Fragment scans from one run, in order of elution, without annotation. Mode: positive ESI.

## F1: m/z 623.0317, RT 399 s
mz[331.9433]=9
mz[393.9619]=15
mz[413.9695]=13
mz[415.9656]=10
mz[455.9825]=12
mz[475.9881]=14
mz[477.9842]=26
mz[540.0037]=81
mz[558.0150]=25
mz[623.0317]=100

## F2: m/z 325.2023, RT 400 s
mz[105.0421]=8
mz[121.0721]=8
mz[146.0733]=6
mz[151.0897]=5
mz[159.0864]=10
mz[171.0939]=6
mz[269.1261]=6
mz[282.3003]=17
mz[323.1889]=8
mz[325.2019]=100

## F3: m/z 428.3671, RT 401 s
mz[84.9930]=100
mz[85.9960]=4
mz[95.0517]=2
mz[109.0704]=2
mz[144.0746]=13
mz[267.2533]=4
mz[285.2633]=1
mz[369.2907]=17
mz[370.2922]=5
mz[428.3670]=96

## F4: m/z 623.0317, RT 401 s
mz[393.9633]=15
mz[413.9712]=10
mz[415.9655]=9
mz[455.9823]=14
mz[475.9889]=15
mz[477.9856]=28
mz[540.0040]=75
mz[541.0083]=8
mz[558.0143]=24
mz[623.0319]=100

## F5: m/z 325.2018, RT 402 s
mz[93.0374]=8
mz[125.0665]=9
mz[135.0906]=7
mz[145.0742]=10
mz[213.1429]=5
mz[282.2972]=5
mz[323.1891]=10
mz[325.2020]=100

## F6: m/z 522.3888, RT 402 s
mz[86.0612]=19
mz[104.0756]=52
mz[105.0795]=11
mz[124.9702]=31
mz[181.0030]=32
mz[184.0508]=100
mz[240.0819]=32
mz[519.2571]=10
mz[520.2568]=7
mz[522.3885]=91

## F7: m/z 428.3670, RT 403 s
mz[84.9930]=100
mz[85.9955]=3
mz[144.0752]=12
mz[145.0774]=2
mz[267.2524]=5
mz[291.1495]=2
mz[341.1632]=4
mz[369.2911]=20
mz[370.2931]=3
mz[428.3673]=92

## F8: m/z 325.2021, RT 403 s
mz[105.0354]=5
mz[107.0541]=8
mz[135.0922]=4
mz[142.9738]=4
mz[145.0767]=6
mz[159.0890]=5
mz[164.9973]=4
mz[285.1400]=4
mz[323.1839]=13
mz[325.2014]=100

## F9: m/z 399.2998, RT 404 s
mz[105.0391]=1
mz[121.0393]=1
mz[257.1522]=1
mz[339.1835]=1
mz[340.1581]=1
mz[341.1686]=17
mz[342.1698]=2
mz[359.1810]=2
mz[397.3017]=1
mz[399.3004]=100

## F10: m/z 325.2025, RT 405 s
mz[105.0365]=9
mz[109.0673]=4
mz[166.1373]=5
mz[187.1229]=4
mz[240.9409]=4
mz[245.0942]=4
mz[282.2976]=6
mz[323.1410]=4
mz[323.1841]=15
mz[325.2025]=100

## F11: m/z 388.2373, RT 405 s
mz[107.0526]=9
mz[118.0555]=12
mz[294.2992]=18
mz[308.3181]=13
mz[340.3506]=36
mz[341.1674]=100
mz[341.3510]=9
mz[342.1664]=18
mz[359.1773]=27
mz[388.2379]=29

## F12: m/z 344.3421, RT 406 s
mz[74.0226]=80
mz[81.0343]=10
mz[85.0663]=9
mz[95.0524]=13
mz[107.0540]=11
mz[119.0567]=16
mz[131.0573]=10
mz[147.0895]=12
mz[171.0910]=9
mz[344.3423]=100

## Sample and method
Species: Sarcophyton glaucum
MS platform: maXis
Study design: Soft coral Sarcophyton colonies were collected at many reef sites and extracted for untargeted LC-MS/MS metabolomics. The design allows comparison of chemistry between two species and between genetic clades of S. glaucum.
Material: soft coral tissue, dried
Extract: dichloromethane-methanol (1:1)
Method: C18 reverse phase, ESI positive, maXis
Genotype: clade F
Latitude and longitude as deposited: 7.18 N, 134.36 E
Dataset: Sarcophyton coral samples from Palau
